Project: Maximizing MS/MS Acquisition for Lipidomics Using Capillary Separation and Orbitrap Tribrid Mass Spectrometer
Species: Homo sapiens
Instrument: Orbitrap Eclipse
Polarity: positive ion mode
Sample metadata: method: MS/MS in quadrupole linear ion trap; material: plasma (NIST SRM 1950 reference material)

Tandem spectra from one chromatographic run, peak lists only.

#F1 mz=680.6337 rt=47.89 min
strong (>30%): 88.1161 495.2370 523.4280 551.2940 551.6310 607.4020 662.5840 663.5590
medium (5-30%): 388.7910 431.1511 445.8320 487.7960 512.2921 514.7650 529.0620 529.5510 556.8571 557.1820

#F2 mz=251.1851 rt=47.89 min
strong (>30%): 56.8920 58.9390 59.9590 196.1140 235.1560
medium (5-30%): 88.1140 98.9441 101.0270 149.0270 149.9821 154.0481 191.1681 192.1271 206.1451 223.9201 224.2300 227.8810 234.0600

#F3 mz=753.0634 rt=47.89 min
strong (>30%): 184.0340
medium (5-30%): 88.0380 88.9760 284.7161 391.9701 468.9830 481.9510
weak (<5%): 85.9590 463.6891 561.6820 646.1801

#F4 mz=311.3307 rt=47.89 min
strong (>30%): 221.1400 225.0121 238.9900
medium (5-30%): 56.9810 69.0191 73.0051 82.9950 91.0060 226.9630
weak (<5%): 97.1031

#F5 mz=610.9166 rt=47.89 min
strong (>30%): 354.8800 355.2070 356.0540
medium (5-30%): 220.9891 222.0691 239.0851 285.0331 286.1780 298.8560 299.8541 356.9181 415.9691 426.8120 469.0310 510.7310 511.0690 514.8550 542.8260

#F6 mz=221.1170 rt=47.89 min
strong (>30%): 73.0960 74.0191 91.0620 92.0130
medium (5-30%): 86.9190 88.1241 166.0430 176.0210 180.0430
weak (<5%): 57.0410 161.9740 207.1570

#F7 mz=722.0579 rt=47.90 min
strong (>30%): 88.0360
medium (5-30%): 120.9140 324.1020 376.1480 386.7081 403.8650 427.0261 466.9510 469.1591 491.0781 513.5200 528.6820 529.7820 542.0560 545.9171 547.8250 554.7690 564.8851

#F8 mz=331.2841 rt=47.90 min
strong (>30%): 98.9591
medium (5-30%): 54.9970 56.9491 70.9960 73.0870 91.0820 95.0381 97.0510 121.0340 149.0001 229.0290 257.1281 313.3490
weak (<5%): 108.0550 109.0661 175.0310 176.8150 271.2961

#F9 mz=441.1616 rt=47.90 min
strong (>30%): 58.9561 88.0841 98.9980 102.1370 371.7000
medium (5-30%): 59.9600 84.9670 100.0820 158.8390 271.0710 352.0340 352.9980 353.3500 357.9111 368.0031 372.1580 373.7760 400.1180

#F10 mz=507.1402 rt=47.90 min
strong (>30%): 122.9081 353.8930 381.6760 382.2170 423.7231 465.8531
medium (5-30%): 95.1171 123.9540 224.0151 367.8780 371.0280 380.9370 395.7251 412.1281 439.8170 466.9020 479.5840 490.4861

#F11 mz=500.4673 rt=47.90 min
strong (>30%): 74.0200 102.0711
medium (5-30%): 59.0300 75.0381 87.9600 103.0131 123.0070 202.8641 247.0760 284.8881 345.2931 389.3540
weak (<5%): 264.9871 401.0520 412.8740 483.2000

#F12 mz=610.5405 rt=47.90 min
strong (>30%): 355.1360
medium (5-30%): 88.0300 149.0500 167.0690 221.1221 239.0170 285.0331 299.1400 311.2250 344.9040 366.8550 370.9641 400.8371 415.2540 426.8210 430.1810 498.2261 575.4901

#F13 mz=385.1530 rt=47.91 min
strong (>30%): 223.0150 225.0810 227.0900 240.9490 358.8190
medium (5-30%): 73.0371 91.0210 148.9801 166.9980 169.0150 221.0150 226.0570 229.0110 239.0781 297.1660 299.0580 300.9281 301.2840

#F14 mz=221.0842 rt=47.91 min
strong (>30%): 149.0540
medium (5-30%): 44.9280 73.0140 75.0120 91.0441 93.0220 177.1340 209.0530

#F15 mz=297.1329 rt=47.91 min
strong (>30%): 225.0361 227.0810
medium (5-30%): 54.9330 56.9761 69.0240 71.0620 72.9840 81.0441 83.1051 91.0270 92.9980 97.1340 133.0611 225.9830 228.9820 279.3390 281.1970 282.9740

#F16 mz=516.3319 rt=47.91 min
strong (>30%): 88.0191 102.1011
medium (5-30%): 85.1031 89.0630 119.0530 355.4010
weak (<5%): 327.1590

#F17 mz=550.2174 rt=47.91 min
strong (>30%): 384.7470 426.7891 468.9110
medium (5-30%): 240.0830 241.1261 356.7570 511.0260
weak (<5%): 222.0620 223.0291 225.9320

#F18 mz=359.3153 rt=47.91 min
strong (>30%): 99.0601 99.9800
medium (5-30%): 54.9301 57.0480 71.0190 72.9930 82.9771 85.0671 95.0650 97.0151 111.0660 122.9920 177.0850 225.1311 226.2110 270.1660 324.8050 341.1220

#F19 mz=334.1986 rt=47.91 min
strong (>30%): 88.0520 120.9780 148.9890
medium (5-30%): 56.9500 71.0710 80.9921 88.9820 95.1191 102.0801 125.1000 135.1330 137.1660 151.0310 177.0490 233.0460 241.0150 293.0301 317.2200

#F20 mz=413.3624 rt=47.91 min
strong (>30%): 71.0500 102.1001 111.0970 357.9660
medium (5-30%): 57.0250 59.0490 73.9850 85.1220 101.0210 115.0461 129.1100 147.0101 249.1220 295.1730 301.1611 326.2231 355.6631 371.7090

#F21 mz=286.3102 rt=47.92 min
strong (>30%): 57.0270 97.0471 153.0350
medium (5-30%): 68.9980 71.0201 84.0270 85.0501 88.1140 111.0500 121.0891 162.0631 170.8670 198.0561 241.0700 244.0531 268.1690 269.1271 269.7901

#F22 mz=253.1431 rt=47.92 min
strong (>30%): 56.9501 95.0990 97.0610 123.0251 141.0941 179.1430 197.1381
medium (5-30%): 54.9910 69.0110 70.9380 80.9180 82.9570 84.9890 151.0400 192.9921 211.1701 228.9510 235.1830

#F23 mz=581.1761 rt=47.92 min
strong (>30%): 353.7980 381.8880 411.0540 412.0710 423.9760 465.8721 508.0870 550.0081
medium (5-30%): 123.1211 197.0330 198.1030 269.8990 334.9041 397.0620 422.8630 438.8840 522.2010 522.9230

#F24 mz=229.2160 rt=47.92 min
strong (>30%): 54.9331 69.0281 100.0460
medium (5-30%): 57.0190 67.0120 71.0270 80.9861 83.0540 88.0780 95.0300 105.0920 108.1210 109.1250 114.1400 115.0840 150.9010 159.0921 173.1081

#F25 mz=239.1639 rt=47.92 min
strong (>30%): 72.9560 89.0161 90.9820 105.0320 221.0450
medium (5-30%): 54.9961 57.0230 71.0671 84.9921 95.0800 111.0301 119.0060 123.0730 133.0081 137.0601 162.9041 167.0970 193.0540

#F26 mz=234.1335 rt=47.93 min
strong (>30%): 56.9650 179.0680
medium (5-30%): 95.0250 101.1140 123.0231 217.1910

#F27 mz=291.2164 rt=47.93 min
strong (>30%): 56.9790 121.0900 196.9540
medium (5-30%): 58.9170 69.0480 84.9771 94.9231 105.0281 109.0451 137.1410 175.1441 179.1300 207.1850 212.9380 231.1300 245.1891 249.0890 273.2040

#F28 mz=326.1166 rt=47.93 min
strong (>30%): 241.9971
medium (5-30%): 56.9680 58.9450 71.0551 84.9170 88.0400 89.0880 116.9691 120.9741 165.0701 183.1040 284.1450

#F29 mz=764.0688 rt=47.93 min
strong (>30%): 88.1220 102.0880 286.1871 620.1161
medium (5-30%): 82.9771 88.9540 101.0150 223.0690 243.0680 301.1890 406.8071 419.7581 476.7970 522.5521 524.5301 578.1680 621.0430 662.7420

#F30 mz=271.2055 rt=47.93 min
strong (>30%): 56.9600 88.0930 142.0920 229.0100
medium (5-30%): 54.8940 69.0370 71.0360 81.0281 83.1141 97.0670 99.0890 103.0650 109.0510 130.0950 146.9461 163.0950 168.9831 197.1821

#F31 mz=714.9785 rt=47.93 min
strong (>30%): 383.9510 398.7720 425.8751 440.7620 467.8750 509.9540 513.9070 541.9350 578.0450 605.1450
medium (5-30%): 399.8050 424.8530 439.8830 466.8210 482.8060 535.8481 563.8550 590.9270

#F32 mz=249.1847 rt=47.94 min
strong (>30%): 56.9740 78.8780 81.0280 101.0770 161.0351 162.1550 194.0410 208.0171 232.1170
medium (5-30%): 57.9691 98.9920 119.1620 120.0101 127.1440 150.0560 164.1461 190.1620 193.1720

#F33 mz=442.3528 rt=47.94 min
strong (>30%): 88.0011 99.0680
medium (5-30%): 58.9370 96.9770 99.9680 181.0970 352.8850 353.2820 358.1660 372.7670 382.2030 400.8180
weak (<5%): 74.0470 290.9621 340.2990

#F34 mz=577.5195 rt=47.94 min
strong (>30%): 67.0330 69.0200 71.0630 81.0471 82.9911 85.0640 95.0741 109.0150 239.1761
medium (5-30%): 93.0251 102.1130 121.1040 135.1310 137.1260 149.1890 163.2100 221.1260 265.0480

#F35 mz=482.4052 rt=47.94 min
strong (>30%): 84.9220 89.0980 102.0691 133.1071 228.8360 283.1430 370.1871 465.2800
medium (5-30%): 57.0220 70.9640 104.1041 177.0910 195.1100 203.0690 370.8450 398.0400 398.7020 425.1441

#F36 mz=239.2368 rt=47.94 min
strong (>30%): 44.9270 72.9891 89.0530 91.0050 102.1350 104.9171 221.0591
medium (5-30%): 54.9100 56.9830 81.0160 95.0510 109.0980 123.0670 133.0561 148.9200 161.1571 193.2440 210.9960

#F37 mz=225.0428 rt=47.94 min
strong (>30%): 55.0051 83.0260
medium (5-30%): 72.9641

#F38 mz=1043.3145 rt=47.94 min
strong (>30%): 384.7440 399.9230 426.7691 468.7030 469.0730 510.9841 526.0420 552.9460 584.8090
medium (5-30%): 344.7690 356.7630 371.7130 427.7100 467.7160 483.7780 508.9040 525.6680 552.0090

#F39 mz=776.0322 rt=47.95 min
strong (>30%): 384.9040 426.8240 468.8590 483.7250 510.9520 514.8680 542.8150 578.9250 606.0250 716.0360
medium (5-30%): 356.8630 399.8660 400.8120 441.7791 515.7350 543.1490 552.9630 592.0280

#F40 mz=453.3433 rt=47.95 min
strong (>30%): 435.3130
medium (5-30%): 88.1200 209.1570 210.1191 226.2580 336.1870 411.9080
weak (<5%): 83.0191 255.1291 280.8860 417.4490

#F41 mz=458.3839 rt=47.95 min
strong (>30%): 88.0971 203.1390 308.3081
medium (5-30%): 70.9270 82.9651 100.1170 104.9551 124.9291 135.1630 180.9850 198.9660 232.2850 299.9430 315.3461 398.1160 400.7750 401.8750 435.3631

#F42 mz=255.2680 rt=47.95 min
strong (>30%): 54.9490 56.9260 68.9770 71.0491 81.0800 83.0580 95.0910 97.0730 109.0731 111.0541 123.0900 142.0180 199.0690 213.0791
medium (5-30%): 85.0940 107.1071 135.0900 159.0511

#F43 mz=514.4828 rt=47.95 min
strong (>30%): 102.1131
medium (5-30%): 89.0330 119.0630 135.1561 355.3540 358.9420 386.8780 400.7040
weak (<5%): 90.0591 127.0190 327.0850 355.0490 411.1090 428.7180 475.8320

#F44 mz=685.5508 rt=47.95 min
strong (>30%): 570.5421
medium (5-30%): 72.9060 201.9770 225.2311 284.9881 340.9921 354.8580 355.2620 356.1161 359.0370 359.6850 360.0770 429.0840 429.6550 430.1090 468.2100 570.9651
weak (<5%): 239.0410

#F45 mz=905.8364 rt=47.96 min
strong (>30%): 605.5601
medium (5-30%): 73.9950 80.9720 88.0441 95.0380 102.0871 122.9611 165.1841 183.8941 306.0540 313.1420 577.6420 604.3580 606.0450 606.5671 607.5081 607.8170 836.7590

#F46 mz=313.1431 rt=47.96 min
strong (>30%): 55.0010 56.9631 81.0301 91.0230 92.0311 121.0380 139.1080 149.0361 184.9891 203.1270 226.1530
medium (5-30%): 70.9881 93.1250 111.0280 150.0670 151.0421 225.1910 227.0341

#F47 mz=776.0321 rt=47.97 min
strong (>30%): 385.8101 426.7880 427.7310 469.9290 484.7340 510.9520 511.9311 515.8370 543.8931 579.8751 606.9631 717.0400
medium (5-30%): 469.0091 514.6020 553.9351 564.8251 580.2380 593.0550

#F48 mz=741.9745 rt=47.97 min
strong (>30%): 494.9330 509.9050 536.8830 618.9940
medium (5-30%): 185.0651 235.0201 369.2350 410.7961 424.8030 425.6601 452.6930 453.0720 467.9670 482.1721 510.4430 523.9540 536.4091 576.9230

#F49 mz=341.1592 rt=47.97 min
strong (>30%): 72.9611 91.0780 99.0021 324.9640
medium (5-30%): 54.9481 56.8910 71.0531 81.0680 85.1210 95.0090
weak (<5%): 92.9630 109.0350

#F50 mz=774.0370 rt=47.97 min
strong (>30%): 221.1060 225.1360 226.1311 238.9910 295.0320 299.1431 507.8600 512.0390 540.0290
medium (5-30%): 73.0761 166.9340 184.0421 240.0480 295.9801 370.4090 423.8980 465.7580 575.8481

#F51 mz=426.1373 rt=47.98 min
strong (>30%): 228.9540 355.7010
medium (5-30%): 101.0390 270.8880 271.2001 349.0481 383.9900

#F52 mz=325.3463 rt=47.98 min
strong (>30%): 56.9271 71.0541 83.0110 85.0070
medium (5-30%): 54.9410 58.9910 97.0391 109.1250 128.9871 135.0210 143.1220 149.1340 177.1560 181.0480 205.0381 208.9151 283.0361 289.2211

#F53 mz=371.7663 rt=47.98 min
strong (>30%): 357.7960
medium (5-30%): 73.0070 91.0800 286.0310 355.8760

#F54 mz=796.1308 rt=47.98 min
strong (>30%): 183.9801 367.3610 429.7670 457.6911 471.7830 504.8201 527.7671 553.6530 556.0751 557.2630 559.1940 567.8800 587.7971 588.1310 595.8890 619.8640 657.0941 723.4620

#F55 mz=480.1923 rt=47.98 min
strong (>30%): 102.0080 142.0090 143.0860 149.0570 169.0401 222.9951 227.0380 239.0940 241.0810 297.0681 298.1181 298.9380 301.0231 303.0591 356.7561 369.8430 373.0081 395.6591

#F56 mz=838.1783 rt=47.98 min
strong (>30%): 184.1210
medium (5-30%): 103.0410 227.0130 358.0391 359.0831 385.7010 399.9020 442.7691 510.9670 551.9330 552.8010 553.1440 555.0220 558.6470 584.8880 639.8890 673.7910 686.0400

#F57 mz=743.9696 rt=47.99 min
strong (>30%): 496.7891 511.8350 538.8890 578.8630 620.8920
medium (5-30%): 354.9270 384.6650 399.6730 412.7350 426.6640 427.6570 428.0490 441.6810 468.8530 469.9840 512.2681 525.9550 702.0101

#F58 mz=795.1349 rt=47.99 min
strong (>30%): 184.0290 185.1031 509.9500 551.8130 552.1270 584.0391 651.8890
medium (5-30%): 103.1370 123.1191 425.7480 440.9520 524.9800 552.6560 559.8560 577.1940 660.7711 736.7120 777.4110

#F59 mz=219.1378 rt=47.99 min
strong (>30%): 100.0100 111.0700 155.8940
medium (5-30%): 44.9211 54.9250 55.9391 83.0460 101.0580 102.0920 112.0560 128.0990 129.0771 129.9460 154.9411 160.0240 173.0490 174.1440
weak (<5%): 99.0570

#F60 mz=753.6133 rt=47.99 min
strong (>30%): 184.0840
medium (5-30%): 185.1071 186.2130 570.5051

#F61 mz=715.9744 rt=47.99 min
strong (>30%): 356.7730 384.8070 426.8800 468.8860 510.9290 514.7921 542.9470 578.9130 606.0440
medium (5-30%): 400.7230 441.6760 442.7971 472.6561 483.8660 521.7170 563.9051 564.9280 591.9641

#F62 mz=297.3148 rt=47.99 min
strong (>30%): 227.0271
medium (5-30%): 56.9290 68.9970 70.9451 79.0480 80.9740 83.0880 85.0320 91.1120 93.0461 94.9840 97.0441 111.1481 225.1171 226.0260 228.9550 281.0850 282.9910

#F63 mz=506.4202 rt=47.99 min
strong (>30%): 88.0630
medium (5-30%): 102.1190 488.1741

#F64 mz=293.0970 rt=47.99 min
strong (>30%): 101.0851 123.0320
medium (5-30%): 54.8941 56.9710 59.0200 68.9980 70.9771 111.0630 148.9530 165.0110 189.0010 196.9881 250.9560 275.1090
weak (<5%): 95.1001 228.8910 265.1130 279.0630

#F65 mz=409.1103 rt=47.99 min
strong (>30%): 228.9960 270.9390
medium (5-30%): 230.9561 271.3061 349.0191 352.7890
weak (<5%): 354.8290

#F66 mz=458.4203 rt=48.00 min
strong (>30%): 102.1150 127.0300 203.1650 308.2940
medium (5-30%): 73.9400 88.9960 133.0300 180.9410 193.9540 199.0761 202.8130 345.2261 357.0210 357.7160 385.1001 387.2121 405.1180 423.0400

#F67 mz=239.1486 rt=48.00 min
strong (>30%): 237.1660
medium (5-30%): 54.9080 57.0141 59.0100 68.9420 82.9980 93.0630 95.0620 97.1261 105.0211 137.0571 149.0121 158.9370 161.1650 181.0161 191.0930 209.1200 220.0371

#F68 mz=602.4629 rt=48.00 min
strong (>30%): 66.9201 81.0880 87.8960 93.0260 95.0321 101.0740 262.1711 356.9560 413.0300 427.6920 469.5310 469.9341 496.9151 499.0041 538.9500
medium (5-30%): 97.1070 111.0800 512.1360

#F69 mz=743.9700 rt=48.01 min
strong (>30%): 183.9530 455.8120 497.8101 512.8190 539.9020 621.9241
medium (5-30%): 385.6841 412.7110 413.7220 427.7470 442.9540 454.7560 470.6960 484.7101 496.8700 526.9720 579.9040 608.9690

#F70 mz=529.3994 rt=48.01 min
strong (>30%): 103.1300 104.0201 184.0820
medium (5-30%): 59.9941 257.9690 511.2160 511.5820
weak (<5%): 86.0830 88.0380 346.0760 411.0131

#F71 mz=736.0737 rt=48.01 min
strong (>30%): 102.0991
medium (5-30%): 74.0270 356.9861 383.6660 398.7080 467.8541 494.8361 509.9060 512.8390 551.8201 583.8171 615.9221 620.8901
weak (<5%): 466.4640 524.8960 618.8491 657.8990 694.3210

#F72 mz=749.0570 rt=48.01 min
strong (>30%): 88.1050
medium (5-30%): 89.0751 100.0710 363.0590 383.6920 422.8160 427.9081 428.7950 468.8960 496.0740 526.0181 563.6040 568.2000 584.0220 606.3030 631.4310 655.3430 720.7240

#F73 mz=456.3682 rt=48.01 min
strong (>30%): 102.1090
medium (5-30%): 73.9831 88.0111 130.9481 167.1031 230.9800 366.4201 386.8040 456.3670
weak (<5%): 56.9310 85.0301 209.0500 232.0660 356.7361 421.1930

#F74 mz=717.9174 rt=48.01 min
strong (>30%): 384.7420 385.8620 427.8711 468.8401 470.0100 485.0891 511.9760 543.8710 565.8810 579.9540 592.9191 607.0780
medium (5-30%): 357.7050 442.9360 483.8460 495.8420 514.8070 564.9010
